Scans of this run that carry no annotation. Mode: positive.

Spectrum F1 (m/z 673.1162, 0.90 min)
    (62.983,46)
    (132.003,59)
    (146.019,24)
    (175.045,26)
    (199.991,116)
    (203.076,31)
    (204.025,66)
    (247.066,23)
    (255.032,48)
    (269.049,30)
    (279.057,45)
    (315.080,316)
    (323.020,28)
    (337.062,470)
    (359.044,22)
    (381.025,295)
    (673.116,999)

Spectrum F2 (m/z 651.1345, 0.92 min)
    (62.983,44)
    (132.004,48)
    (199.991,69)
    (204.024,44)
    (257.048,40)
    (269.048,175)
    (287.059,52)
    (301.038,63)
    (315.080,946)
    (359.043,603)
    (651.134,999)

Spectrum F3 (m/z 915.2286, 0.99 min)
    (56.966,99)
    (199.076,60)
    (225.055,131)
    (243.065,147)
    (261.076,42)
    (269.045,68)
    (287.055,282)
    (305.065,151)
    (331.049,880)
    (623.136,999)

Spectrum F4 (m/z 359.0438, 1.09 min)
    (57.071,11)
    (62.983,105)
    (71.086,11)
    (132.003,75)
    (134.019,20)
    (138.053,23)
    (146.019,29)
    (160.034,13)
    (175.045,12)
    (189.061,13)
    (199.991,80)
    (204.025,64)
    (226.007,11)
    (243.033,12)
    (255.033,50)
    (257.048,34)
    (269.048,255)
    (283.028,11)
    (287.059,52)
    (301.038,77)
    (315.055,21)
    (341.305,14)
    (359.044,999)

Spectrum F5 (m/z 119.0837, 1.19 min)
    (55.055,49)
    (56.058,129)
    (72.082,291)
    (73.085,999)

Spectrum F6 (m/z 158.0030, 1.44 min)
    (78.998,109)
    (97.008,416)
    (106.992,230)
    (125.003,999)

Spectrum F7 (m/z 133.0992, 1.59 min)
    (70.074,129)
    (86.097,222)
    (87.100,999)

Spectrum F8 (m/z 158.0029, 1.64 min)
    (78.998,103)
    (97.008,385)
    (106.992,222)
    (112.112,130)
    (125.003,999)

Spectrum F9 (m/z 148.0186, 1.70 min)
    (54.934,321)
    (58.066,377)
    (59.058,299)
    (68.888,338)
    (73.049,265)
    (74.025,450)
    (84.045,999)
    (85.048,274)
    (92.050,295)
    (97.008,352)
    (102.056,568)
    (102.092,337)
    (105.070,334)
    (120.045,580)
    (120.056,746)
    (130.029,375)
    (130.086,388)

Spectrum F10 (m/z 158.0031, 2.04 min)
    (55.935,57)
    (78.998,97)
    (97.008,411)
    (106.992,248)
    (111.969,40)
    (112.076,45)
    (112.112,78)
    (125.003,999)

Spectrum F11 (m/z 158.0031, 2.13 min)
    (55.935,61)
    (78.998,107)
    (97.008,452)
    (106.992,260)
    (112.076,42)
    (112.112,56)
    (125.003,999)

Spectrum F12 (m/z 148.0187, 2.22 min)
    (51.984,324)
    (81.001,452)
    (84.045,552)
    (86.097,515)
    (92.050,393)
    (102.055,515)
    (102.091,380)
    (120.045,812)
    (120.056,999)
    (130.029,852)
    (145.937,368)

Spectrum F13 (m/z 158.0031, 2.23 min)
    (55.935,56)
    (78.998,103)
    (97.008,392)
    (106.992,218)
    (112.112,51)
    (125.003,999)

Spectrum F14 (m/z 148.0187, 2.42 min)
    (69.054,353)
    (84.045,590)
    (86.097,891)
    (92.050,611)
    (120.044,522)
    (120.056,661)
    (120.081,351)
    (130.029,999)
    (130.086,415)

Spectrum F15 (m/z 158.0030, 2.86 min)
    (55.935,80)
    (78.998,93)
    (97.008,378)
    (106.992,235)
    (112.076,49)
    (112.112,42)
    (125.003,999)
    (128.951,45)
    (130.065,62)
    (146.962,56)

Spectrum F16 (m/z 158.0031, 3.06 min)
    (55.935,85)
    (78.998,107)
    (97.008,396)
    (106.992,240)
    (111.969,43)
    (112.076,53)
    (112.113,45)
    (125.003,999)
    (128.951,55)
    (146.961,66)

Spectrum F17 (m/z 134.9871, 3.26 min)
    (55.935,191)
    (72.938,90)
    (78.998,122)
    (90.948,76)
    (97.008,999)
    (106.992,62)
    (107.050,56)
    (125.003,296)
    (125.961,62)

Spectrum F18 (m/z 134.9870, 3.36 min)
    (55.935,174)
    (72.938,84)
    (78.998,130)
    (79.055,47)
    (90.948,56)
    (97.008,999)
    (106.992,50)
    (107.049,60)
    (125.003,266)
    (125.961,48)

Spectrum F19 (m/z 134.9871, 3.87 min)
    (55.935,185)
    (72.938,95)
    (78.998,106)
    (90.948,66)
    (97.008,999)
    (106.992,54)
    (107.050,51)
    (125.003,299)
    (125.961,73)

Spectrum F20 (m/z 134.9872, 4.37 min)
    (55.935,205)
    (72.938,102)
    (78.998,118)
    (79.055,41)
    (90.948,75)
    (97.008,999)
    (106.993,50)
    (107.050,58)
    (125.003,252)
    (125.961,81)

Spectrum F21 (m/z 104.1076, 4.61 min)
    (58.066,949)
    (60.082,204)
    (104.107,999)

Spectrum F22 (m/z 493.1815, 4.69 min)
    (103.055,44)
    (120.081,999)
    (152.071,123)
    (166.086,822)
    (493.180,101)

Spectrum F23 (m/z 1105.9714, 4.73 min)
    (140.016,959)
    (166.032,137)
    (182.027,334)
    (208.043,229)
    (271.075,999)
    (602.912,45)
    (835.902,204)

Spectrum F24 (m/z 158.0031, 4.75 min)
    (78.998,111)
    (97.008,430)
    (106.992,250)
    (125.003,999)

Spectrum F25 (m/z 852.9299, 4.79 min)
    (400.999,111)
    (405.941,41)
    (474.999,45)
    (554.889,41)
    (584.899,42)
    (602.912,161)
    (835.903,999)

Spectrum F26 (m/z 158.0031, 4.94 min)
    (78.998,107)
    (97.008,424)
    (106.992,259)
    (112.076,73)
    (123.030,90)
    (125.003,999)
    (148.018,51)

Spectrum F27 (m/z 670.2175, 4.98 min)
    (118.065,54)
    (144.081,76)
    (146.060,472)
    (159.092,46)
    (188.071,999)
    (205.097,714)
    (409.187,148)
    (466.128,56)

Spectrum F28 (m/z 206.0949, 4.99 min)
    (118.065,50)
    (119.069,124)
    (145.084,133)
    (146.060,145)
    (147.064,522)
    (160.095,71)
    (189.074,999)

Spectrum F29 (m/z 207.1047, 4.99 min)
    (118.066,75)
    (119.069,56)
    (120.072,62)
    (144.081,52)
    (146.060,171)
    (146.087,62)
    (147.064,167)
    (148.066,353)
    (161.099,43)
    (189.074,46)
    (190.076,999)

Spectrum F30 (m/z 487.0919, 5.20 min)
    (94.066,31)
    (122.060,37)
    (185.052,100)
    (289.066,35)
    (292.089,55)
    (302.073,81)
    (304.089,729)
    (306.104,37)
    (316.089,149)
    (320.084,288)
    (334.102,31)
    (366.072,167)
    (487.092,999)

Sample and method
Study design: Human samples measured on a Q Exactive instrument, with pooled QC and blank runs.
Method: Q Exactive
Run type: pooled QC
Project: data grenoble-08-06-2020-blabla
Repository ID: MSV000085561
